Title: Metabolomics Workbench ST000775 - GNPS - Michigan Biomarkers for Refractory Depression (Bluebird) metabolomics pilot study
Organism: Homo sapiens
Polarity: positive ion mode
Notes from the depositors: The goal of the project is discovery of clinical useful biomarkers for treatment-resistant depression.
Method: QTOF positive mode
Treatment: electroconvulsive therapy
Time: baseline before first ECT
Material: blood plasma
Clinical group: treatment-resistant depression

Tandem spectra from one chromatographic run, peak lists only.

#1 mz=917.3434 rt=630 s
612.879; 100% / 613.885; 79% / 917.334; 77% / 611.875; 28% / 614.892; 19% / 610.894; 5% / 914.394; 5%

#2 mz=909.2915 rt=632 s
909.294; 100% / 606.844; 17% / 605.835; 17% / 604.828; 14% / 608.853; 14% / 607.848; 14% / 609.859; 11% / 610.860; 10% / 611.868; 5% / 612.883; 1% / 613.904; 1% / 603.836; 1% / 907.754; 1% / 627.519; 1%

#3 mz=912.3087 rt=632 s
912.310; 100% / 608.859; 28% / 609.865; 25% / 607.854; 24% / 610.870; 18% / 611.876; 14% / 591.534; 10% / 612.881; 8% / 894.864; 5% / 613.519; 3% / 895.772; 3% / 613.880; 2% / 625.517; 2% / 606.846; 2%

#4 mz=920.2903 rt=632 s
615.896; 100% / 614.893; 86% / 613.891; 34% / 616.899; 5%

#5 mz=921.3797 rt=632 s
615.896; 100% / 616.899; 86% / 614.892; 62% / 613.888; 14% / 617.899; 4%

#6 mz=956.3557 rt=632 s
956.358; 100% / 100.113; 10% / 603.534; 9% / 59.063; 6% / 605.546; 5% / 953.686; 3% / 939.867; 3% / 651.525; 3% / 938.875; 2% / 673.522; 2% / 651.555; 2% / 577.535; 2% / 578.528; 2% / 649.521; 2%

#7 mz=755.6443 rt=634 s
755.648; 100% / 59.062; 25% / 538.541; 7% / 482.433; 6% / 481.430; 5% / 481.476; 5% / 510.463; 3% / 482.460; 3% / 738.542; 3% / 552.506; 2% / 481.454; 2%

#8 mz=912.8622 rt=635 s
591.530; 100% / 894.852; 91% / 632.631; 63% / 830.728; 60% / 895.768; 32% / 625.517; 27% / 264.268; 21% / 630.614; 20% / 639.535; 20% / 565.514; 19% / 613.518; 19% / 551.499; 17% / 593.553; 15% / 611.498; 12%

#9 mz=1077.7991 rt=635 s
195.037; 100% / 1077.799; 87% / 883.759; 20% / 116.970; 7% / 882.782; 5% / 577.514; 5%

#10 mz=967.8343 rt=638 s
967.836; 100% / 882.753; 25% / 59.063; 5% / 605.544; 3% / 627.533; 2% / 625.506; 2% / 577.525; 1%

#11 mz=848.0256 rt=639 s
575.500; 100% / 549.484; 67% / 576.504; 49% / 574.487; 44% / 550.493; 43% / 830.729; 29% / 573.479; 29% / 551.510; 24% / 577.519; 19% / 547.474; 18% / 548.469; 15% / 551.481; 10% / 577.544; 8% / 548.513; 8%

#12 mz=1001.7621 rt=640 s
1001.766; 100% / 195.036; 78% / 941.751; 18% / 932.794; 8% / 896.874; 7% / 116.969; 7% / 603.534; 4% / 941.799; 4% / 907.770; 4% / 856.742; 4% / 914.932; 3%
